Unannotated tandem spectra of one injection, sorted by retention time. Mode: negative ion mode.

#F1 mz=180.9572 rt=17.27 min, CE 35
STRONG (above 20% of base peak): 74.9925,140.9645
MEDIUM (5-20%): 158.9751
WEAK (below 5%): 180.9571

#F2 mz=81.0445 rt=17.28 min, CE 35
STRONG (above 20% of base peak): 81.0445
MEDIUM (5-20%): 65.0133
WEAK (below 5%): 64.0180

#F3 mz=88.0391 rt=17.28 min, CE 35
STRONG (above 20% of base peak): 88.0391
MEDIUM (5-20%): 54.3453,54.8831,55.5405,59.7644,60.4581,61.6966,62.4417,64.3000,75.2095

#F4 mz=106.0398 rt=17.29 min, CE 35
STRONG (above 20% of base peak): 106.0398
MEDIUM (5-20%): 64.0180,65.0133
WEAK (below 5%): 79.0288,102.9223

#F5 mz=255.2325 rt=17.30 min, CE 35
STRONG (above 20% of base peak): 255.2328
WEAK (below 5%): 74.9925,172.9760,215.9433,228.9330,228.9446,241.9231,241.9355,242.9222,250.9392

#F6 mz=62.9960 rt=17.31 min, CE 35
STRONG (above 20% of base peak): 62.9961
WEAK (below 5%): 60.9919

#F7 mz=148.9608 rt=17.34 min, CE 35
STRONG (above 20% of base peak): 74.9925,148.9609
WEAK (below 5%): 106.0398

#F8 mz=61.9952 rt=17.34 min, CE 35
STRONG (above 20% of base peak): 61.9872,61.9952
WEAK (below 5%): 60.9919

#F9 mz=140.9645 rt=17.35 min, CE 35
STRONG (above 20% of base peak): 74.9925
MEDIUM (5-20%): 63.9612

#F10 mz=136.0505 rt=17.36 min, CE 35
STRONG (above 20% of base peak): 67.0290,78.9577,96.0316,106.0398,118.0400,136.0506
MEDIUM (5-20%): 63.9612,81.0447,95.0239,109.0396

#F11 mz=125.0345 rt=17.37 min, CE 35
STRONG (above 20% of base peak): 58.0285,65.9973,67.0289,114.9219,125.0344

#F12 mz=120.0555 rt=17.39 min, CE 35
STRONG (above 20% of base peak): 120.0556
MEDIUM (5-20%): 94.9919
WEAK (below 5%): 65.0132,72.9871,77.0131,79.0290,89.8681,91.0566,93.0082,113.9273

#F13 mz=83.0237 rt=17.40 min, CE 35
STRONG (above 20% of base peak): 83.0238
WEAK (below 5%): 56.0004,65.0133,65.9974

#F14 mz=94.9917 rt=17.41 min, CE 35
STRONG (above 20% of base peak): 76.9688,94.9917

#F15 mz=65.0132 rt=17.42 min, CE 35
STRONG (above 20% of base peak): 65.0133
WEAK (below 5%): 64.0055,64.9691

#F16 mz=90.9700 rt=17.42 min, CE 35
STRONG (above 20% of base peak): 90.9701
MEDIUM (5-20%): 74.9895
WEAK (below 5%): 50.0024,59.9660,64.0181,80.0516,84.0237

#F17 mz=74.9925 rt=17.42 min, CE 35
STRONG (above 20% of base peak): 74.9925
WEAK (below 5%): 59.9660

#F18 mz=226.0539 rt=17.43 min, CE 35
STRONG (above 20% of base peak): 57.0334,141.0006,156.0116,226.0540
MEDIUM (5-20%): 92.0494
WEAK (below 5%): 63.9612,74.9925,93.0332,199.0617,212.9438

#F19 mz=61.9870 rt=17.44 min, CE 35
STRONG (above 20% of base peak): 61.9872,61.9952
WEAK (below 5%): 60.9919

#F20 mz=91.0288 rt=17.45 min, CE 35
STRONG (above 20% of base peak): 50.0024,74.9895,91.0289
WEAK (below 5%): 59.9661,64.0180,70.1003

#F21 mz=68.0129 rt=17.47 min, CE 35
STRONG (above 20% of base peak): 50.0024,68.0129
WEAK (below 5%): 65.9973

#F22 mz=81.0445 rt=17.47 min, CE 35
STRONG (above 20% of base peak): 81.0446
MEDIUM (5-20%): 64.0180,65.0133

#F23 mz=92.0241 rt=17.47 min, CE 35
STRONG (above 20% of base peak): 65.0133,92.0241
MEDIUM (5-20%): 50.0023

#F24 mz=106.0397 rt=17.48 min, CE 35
STRONG (above 20% of base peak): 106.0399
MEDIUM (5-20%): 64.0180,65.0133
WEAK (below 5%): 53.0189,70.9980,79.0289

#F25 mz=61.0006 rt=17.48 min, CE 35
STRONG (above 20% of base peak): 60.9919

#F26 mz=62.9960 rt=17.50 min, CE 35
STRONG (above 20% of base peak): 62.9961
WEAK (below 5%): 60.9919

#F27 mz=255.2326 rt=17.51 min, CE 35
STRONG (above 20% of base peak): 255.2330
WEAK (below 5%): 74.9926,148.9608,172.9757,207.9485,228.9326,228.9445,241.9229,242.9223,250.9396

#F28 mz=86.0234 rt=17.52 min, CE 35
STRONG (above 20% of base peak): 86.0235
MEDIUM (5-20%): 50.1814,50.8548,51.7931,64.2755,64.4032,69.7468,69.7496,75.7131

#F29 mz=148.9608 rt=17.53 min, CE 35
STRONG (above 20% of base peak): 74.9925,148.9609
WEAK (below 5%): 106.0399

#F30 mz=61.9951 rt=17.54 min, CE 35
STRONG (above 20% of base peak): 61.9872,61.9952
WEAK (below 5%): 60.9919

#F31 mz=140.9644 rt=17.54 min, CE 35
STRONG (above 20% of base peak): 74.9926
WEAK (below 5%): 63.9612

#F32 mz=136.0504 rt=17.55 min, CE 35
STRONG (above 20% of base peak): 67.0290,78.9579,81.0446,95.0238,96.0317,106.0398,109.0397,118.0399,136.0508
MEDIUM (5-20%): 65.0132

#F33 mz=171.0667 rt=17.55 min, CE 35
STRONG (above 20% of base peak): 74.9926,132.9833
MEDIUM (5-20%): 90.9701,132.0557,146.0350,154.9467,154.9588
WEAK (below 5%): 65.0132,91.0289

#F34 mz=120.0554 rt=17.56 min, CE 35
STRONG (above 20% of base peak): 120.0555
MEDIUM (5-20%): 94.9917
WEAK (below 5%): 65.0132,70.9482,79.0288,93.0084

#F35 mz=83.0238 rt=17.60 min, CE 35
STRONG (above 20% of base peak): 83.0239
WEAK (below 5%): 56.0004,65.0133,65.9974

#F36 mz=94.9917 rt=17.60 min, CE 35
STRONG (above 20% of base peak): 76.9688,94.9918

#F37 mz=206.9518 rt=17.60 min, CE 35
STRONG (above 20% of base peak): 206.9518
MEDIUM (5-20%): 132.9832
WEAK (below 5%): 74.9925

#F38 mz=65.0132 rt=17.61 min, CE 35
STRONG (above 20% of base peak): 65.0133
WEAK (below 5%): 64.0055,64.9691

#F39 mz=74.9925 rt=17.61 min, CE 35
STRONG (above 20% of base peak): 74.9926

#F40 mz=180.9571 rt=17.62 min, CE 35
STRONG (above 20% of base peak): 74.9926,140.9646
MEDIUM (5-20%): 158.9752
WEAK (below 5%): 180.9574

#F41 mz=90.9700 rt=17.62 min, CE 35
STRONG (above 20% of base peak): 90.9701
MEDIUM (5-20%): 50.0024,74.9895
WEAK (below 5%): 64.0181

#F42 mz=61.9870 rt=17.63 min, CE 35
STRONG (above 20% of base peak): 61.9872,61.9952
WEAK (below 5%): 60.9919

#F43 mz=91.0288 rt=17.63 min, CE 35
STRONG (above 20% of base peak): 50.0024,74.9895,91.0289
MEDIUM (5-20%): 59.9661
WEAK (below 5%): 64.0182,70.0362,75.9609

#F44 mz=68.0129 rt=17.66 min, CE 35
STRONG (above 20% of base peak): 50.0024,68.0129
WEAK (below 5%): 65.9973

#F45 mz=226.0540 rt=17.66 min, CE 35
STRONG (above 20% of base peak): 57.0334,141.0005,156.0116,226.0538
MEDIUM (5-20%): 74.9925,92.0494,93.0333,220.2552
WEAK (below 5%): 72.9778,212.9431

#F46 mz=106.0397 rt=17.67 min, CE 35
STRONG (above 20% of base peak): 106.0398
MEDIUM (5-20%): 64.0180,65.0133
WEAK (below 5%): 79.0290,102.9222

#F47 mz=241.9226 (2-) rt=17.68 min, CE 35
STRONG (above 20% of base peak): 74.9925,202.9541,215.9437,216.4442,216.8953,216.9076,228.9330,228.9443,229.4339,241.9228

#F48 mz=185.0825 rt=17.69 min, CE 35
STRONG (above 20% of base peak): 65.0133,72.9752,96.9683,121.0506,144.0556,158.0346,158.0711,185.0826
MEDIUM (5-20%): 51.0472,136.9388

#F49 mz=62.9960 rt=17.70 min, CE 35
STRONG (above 20% of base peak): 62.9961
WEAK (below 5%): 60.9919

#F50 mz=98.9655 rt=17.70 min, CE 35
STRONG (above 20% of base peak): 67.0264,67.0827,69.9700,69.9921,71.0125,73.0450,73.0654,77.9961,80.0405,81.9519

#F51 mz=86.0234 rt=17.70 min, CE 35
STRONG (above 20% of base peak): 86.0235
MEDIUM (5-20%): 50.4381,61.1568,69.7016,72.7490,72.7765,72.8171,72.8196,79.5340,83.3318

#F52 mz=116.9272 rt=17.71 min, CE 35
STRONG (above 20% of base peak): 99.9246,116.9274
MEDIUM (5-20%): 73.0283,90.0085
WEAK (below 5%): 52.9145,59.0125,76.9900

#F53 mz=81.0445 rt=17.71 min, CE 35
STRONG (above 20% of base peak): 81.0446
MEDIUM (5-20%): 65.0133
WEAK (below 5%): 64.0181,73.0454,78.9577

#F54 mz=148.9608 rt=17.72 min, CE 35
STRONG (above 20% of base peak): 74.9926,148.9609
WEAK (below 5%): 106.0398

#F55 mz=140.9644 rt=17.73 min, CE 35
STRONG (above 20% of base peak): 74.9926
WEAK (below 5%): 63.9612

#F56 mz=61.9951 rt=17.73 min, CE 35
STRONG (above 20% of base peak): 61.9872,61.9952
WEAK (below 5%): 60.9919

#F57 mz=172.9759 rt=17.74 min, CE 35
STRONG (above 20% of base peak): 74.9925,132.9832,172.9760
MEDIUM (5-20%): 90.9701,132.0555,146.0349,154.9587
WEAK (below 5%): 65.0133,119.0239,154.9468

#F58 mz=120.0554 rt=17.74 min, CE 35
STRONG (above 20% of base peak): 120.0556
MEDIUM (5-20%): 94.9917
WEAK (below 5%): 61.9871,65.0132,71.9839,72.9855,79.0289,85.0536,93.0080,105.0318

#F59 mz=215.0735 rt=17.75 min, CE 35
STRONG (above 20% of base peak): 66.9648,148.9609,215.0736
MEDIUM (5-20%): 65.9570,143.9998,144.0080,147.0999,149.1156,174.9404
WEAK (below 5%): 93.0527

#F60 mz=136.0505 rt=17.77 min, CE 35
STRONG (above 20% of base peak): 67.0290,78.9577,96.0317,106.0399,109.0395,118.0400,136.0506
MEDIUM (5-20%): 65.0133,76.9903,95.0240

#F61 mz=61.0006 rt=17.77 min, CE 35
STRONG (above 20% of base peak): 60.9918

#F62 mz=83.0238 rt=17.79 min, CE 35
STRONG (above 20% of base peak): 83.0238
WEAK (below 5%): 56.0004,65.0133,68.0004

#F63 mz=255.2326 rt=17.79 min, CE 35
STRONG (above 20% of base peak): 255.2328
WEAK (below 5%): 74.9926,76.9900,172.9760,207.9482,215.9433,228.9340,228.9442,241.9232,250.9400

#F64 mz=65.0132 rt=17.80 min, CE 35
STRONG (above 20% of base peak): 65.0133
WEAK (below 5%): 64.0055,64.9690

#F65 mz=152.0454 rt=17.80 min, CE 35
STRONG (above 20% of base peak): 67.0290,74.9926,78.9579,81.0447,82.0287,82.0397,110.0233,122.0359,125.0348,152.0455

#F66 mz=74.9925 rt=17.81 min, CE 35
STRONG (above 20% of base peak): 74.9926
WEAK (below 5%): 59.9661

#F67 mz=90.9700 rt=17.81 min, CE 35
STRONG (above 20% of base peak): 90.9701
MEDIUM (5-20%): 50.0024,74.9895
WEAK (below 5%): 59.9661,64.0181,76.9591

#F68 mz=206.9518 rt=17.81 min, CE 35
STRONG (above 20% of base peak): 206.9518
MEDIUM (5-20%): 132.9832
WEAK (below 5%): 74.9925,148.9607,188.9411

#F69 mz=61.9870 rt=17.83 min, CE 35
STRONG (above 20% of base peak): 61.9872,61.9952
WEAK (below 5%): 60.9919

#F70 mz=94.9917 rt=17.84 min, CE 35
STRONG (above 20% of base peak): 76.9688,94.9918

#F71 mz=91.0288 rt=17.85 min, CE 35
STRONG (above 20% of base peak): 50.0024,74.9895,91.0289
WEAK (below 5%): 59.9661,62.0404,64.0179

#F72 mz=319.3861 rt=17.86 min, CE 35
STRONG (above 20% of base peak): 244.9335,245.9316,258.9213,266.9269,266.9418,267.9262,280.9153,292.9200,293.9193,305.8970

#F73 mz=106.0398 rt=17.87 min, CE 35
STRONG (above 20% of base peak): 106.0399
MEDIUM (5-20%): 64.0180,65.0133
WEAK (below 5%): 79.0289

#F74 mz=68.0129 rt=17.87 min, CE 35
STRONG (above 20% of base peak): 50.0024,68.0129
WEAK (below 5%): 65.9973

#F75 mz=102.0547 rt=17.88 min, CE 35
STRONG (above 20% of base peak): 73.0285,102.0548
MEDIUM (5-20%): 62.0590,69.8838,69.9676,72.9216,72.9764,73.0304

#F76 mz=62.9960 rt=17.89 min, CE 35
STRONG (above 20% of base peak): 62.9961
WEAK (below 5%): 60.9919

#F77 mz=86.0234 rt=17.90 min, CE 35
STRONG (above 20% of base peak): 86.0235
MEDIUM (5-20%): 54.9149,62.9670,72.9089

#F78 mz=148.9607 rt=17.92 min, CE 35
STRONG (above 20% of base peak): 74.9925,148.9608
WEAK (below 5%): 75.9933,106.0399

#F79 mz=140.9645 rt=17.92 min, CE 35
STRONG (above 20% of base peak): 74.9926
MEDIUM (5-20%): 63.9612

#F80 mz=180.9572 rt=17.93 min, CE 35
STRONG (above 20% of base peak): 74.9926,140.9645
MEDIUM (5-20%): 158.9750
WEAK (below 5%): 180.9570

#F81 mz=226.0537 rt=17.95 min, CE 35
STRONG (above 20% of base peak): 57.0334,141.0006,156.0115,226.0539
MEDIUM (5-20%): 74.9924,92.0492
WEAK (below 5%): 93.0334

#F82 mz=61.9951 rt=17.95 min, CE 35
STRONG (above 20% of base peak): 61.9872,61.9952
WEAK (below 5%): 60.9920

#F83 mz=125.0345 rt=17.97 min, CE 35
STRONG (above 20% of base peak): 51.0105,65.9973,67.0289,69.9654,72.9438,72.9808,83.0237,125.0345

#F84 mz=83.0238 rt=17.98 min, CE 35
STRONG (above 20% of base peak): 83.0238
WEAK (below 5%): 56.0003,65.0133,68.0005

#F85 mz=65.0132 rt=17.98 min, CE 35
STRONG (above 20% of base peak): 65.0133
WEAK (below 5%): 64.0055,64.9691

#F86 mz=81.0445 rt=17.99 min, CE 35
STRONG (above 20% of base peak): 81.0445
MEDIUM (5-20%): 65.0133
WEAK (below 5%): 64.0180,67.0445,72.9851

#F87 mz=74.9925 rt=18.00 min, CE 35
STRONG (above 20% of base peak): 74.9925

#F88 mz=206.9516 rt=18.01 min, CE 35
STRONG (above 20% of base peak): 206.9519
MEDIUM (5-20%): 132.9833
WEAK (below 5%): 74.9926,126.9040

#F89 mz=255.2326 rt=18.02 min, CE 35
STRONG (above 20% of base peak): 255.2328
WEAK (below 5%): 74.9925,148.9608,172.9760,228.9329,228.9442,241.9112,241.9227,242.9215,250.9391

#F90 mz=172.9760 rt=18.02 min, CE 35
STRONG (above 20% of base peak): 74.9925,132.9832,154.9588,172.9760
MEDIUM (5-20%): 65.0133,90.9701,132.0556,146.0350,154.9470
WEAK (below 5%): 91.0288

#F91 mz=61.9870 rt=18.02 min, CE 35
STRONG (above 20% of base peak): 61.9871,61.9952
WEAK (below 5%): 60.9919

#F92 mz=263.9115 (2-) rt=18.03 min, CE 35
STRONG (above 20% of base peak): 215.9370,217.7228,224.9425,237.9323,238.4324,250.9089,250.9231,251.4228,259.9264,263.9127

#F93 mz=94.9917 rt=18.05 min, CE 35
STRONG (above 20% of base peak): 76.9688,94.9918

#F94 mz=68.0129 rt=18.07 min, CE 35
STRONG (above 20% of base peak): 50.0024,68.0129
WEAK (below 5%): 65.9973

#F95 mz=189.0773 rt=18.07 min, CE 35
STRONG (above 20% of base peak): 74.9925,148.9609
MEDIUM (5-20%): 90.9700,106.0398,132.9832,147.0665,148.0505,162.0665,174.9405,189.0776

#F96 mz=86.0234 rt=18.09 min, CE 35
STRONG (above 20% of base peak): 86.0235
MEDIUM (5-20%): 52.3394,59.0126,70.3581,73.4664,73.4814,76.6979,76.7004,80.1687,80.3158

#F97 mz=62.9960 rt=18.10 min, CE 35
STRONG (above 20% of base peak): 62.9961
WEAK (below 5%): 60.9918

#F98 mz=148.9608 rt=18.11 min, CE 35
STRONG (above 20% of base peak): 74.9926,148.9609
WEAK (below 5%): 75.9934,106.0398

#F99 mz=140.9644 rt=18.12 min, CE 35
STRONG (above 20% of base peak): 74.9926
MEDIUM (5-20%): 63.9612

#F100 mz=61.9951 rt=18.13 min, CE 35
STRONG (above 20% of base peak): 61.9872,61.9952
WEAK (below 5%): 60.9919

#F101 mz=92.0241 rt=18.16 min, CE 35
STRONG (above 20% of base peak): 65.0133,92.0242
MEDIUM (5-20%): 50.0024

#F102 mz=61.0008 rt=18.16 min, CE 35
STRONG (above 20% of base peak): 60.9919

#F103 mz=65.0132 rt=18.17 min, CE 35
STRONG (above 20% of base peak): 65.0133
WEAK (below 5%): 64.0055,64.9691

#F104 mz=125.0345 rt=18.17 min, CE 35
STRONG (above 20% of base peak): 65.8985,65.9973,67.0289,69.9483,72.9149,73.0086,125.0346

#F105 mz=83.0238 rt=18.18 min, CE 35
STRONG (above 20% of base peak): 83.0238
WEAK (below 5%): 65.0132,68.0003

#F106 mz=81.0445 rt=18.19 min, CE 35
STRONG (above 20% of base peak): 81.0446
MEDIUM (5-20%): 64.0180,65.0133
WEAK (below 5%): 56.0144

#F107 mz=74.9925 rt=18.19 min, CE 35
STRONG (above 20% of base peak): 74.9926

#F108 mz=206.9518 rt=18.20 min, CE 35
STRONG (above 20% of base peak): 206.9518
MEDIUM (5-20%): 132.9832
WEAK (below 5%): 74.9925

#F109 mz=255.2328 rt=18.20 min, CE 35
STRONG (above 20% of base peak): 255.2331
WEAK (below 5%): 74.9926,148.9612,172.9760,215.9438,217.8595,228.9332,228.9443,241.9235,250.9394

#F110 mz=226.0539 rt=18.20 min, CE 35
STRONG (above 20% of base peak): 57.0334,141.0005,156.0116,226.0539
MEDIUM (5-20%): 74.9926,92.0494,212.9440
WEAK (below 5%): 199.0624

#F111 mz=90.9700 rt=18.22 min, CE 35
STRONG (above 20% of base peak): 90.9701
MEDIUM (5-20%): 50.0024,74.9895
WEAK (below 5%): 59.9661,64.0180,65.0132,73.0096

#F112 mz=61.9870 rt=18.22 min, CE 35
STRONG (above 20% of base peak): 61.9872,61.9952
WEAK (below 5%): 60.9919

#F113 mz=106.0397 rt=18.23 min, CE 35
STRONG (above 20% of base peak): 106.0398
MEDIUM (5-20%): 64.0180,65.0133
WEAK (below 5%): 79.0289

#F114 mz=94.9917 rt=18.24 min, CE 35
STRONG (above 20% of base peak): 76.9688,94.9918

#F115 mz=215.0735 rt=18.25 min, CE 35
STRONG (above 20% of base peak): 66.9648,148.9609,215.0736
MEDIUM (5-20%): 65.9570,143.9997,147.0998,149.1154
WEAK (below 5%): 93.0527,144.0080,174.9403

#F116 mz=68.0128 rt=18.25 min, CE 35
STRONG (above 20% of base peak): 50.0024,68.0130
WEAK (below 5%): 65.9973

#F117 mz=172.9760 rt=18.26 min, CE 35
STRONG (above 20% of base peak): 74.9926,132.9833,154.9589,172.9760
MEDIUM (5-20%): 90.9701,132.0556,146.0350
WEAK (below 5%): 65.0133,119.0239,154.9474

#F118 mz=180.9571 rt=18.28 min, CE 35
STRONG (above 20% of base peak): 74.9926,140.9646
MEDIUM (5-20%): 158.9753
WEAK (below 5%): 180.9568

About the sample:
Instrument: Q Exactive
Study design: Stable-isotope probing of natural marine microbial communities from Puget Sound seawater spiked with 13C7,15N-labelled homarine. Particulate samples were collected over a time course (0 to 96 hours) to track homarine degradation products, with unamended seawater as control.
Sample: latitude and longitude as deposited: 48.15 N, 123.01 W; time: 48 hours; treatment: 13C7,15N-labelled homarine; setting: Puget Sound seawater, 8 m depth, summer; method: HILIC negative mode DDA; material: marine particulate matter on filter; dose: 90 nM
Title: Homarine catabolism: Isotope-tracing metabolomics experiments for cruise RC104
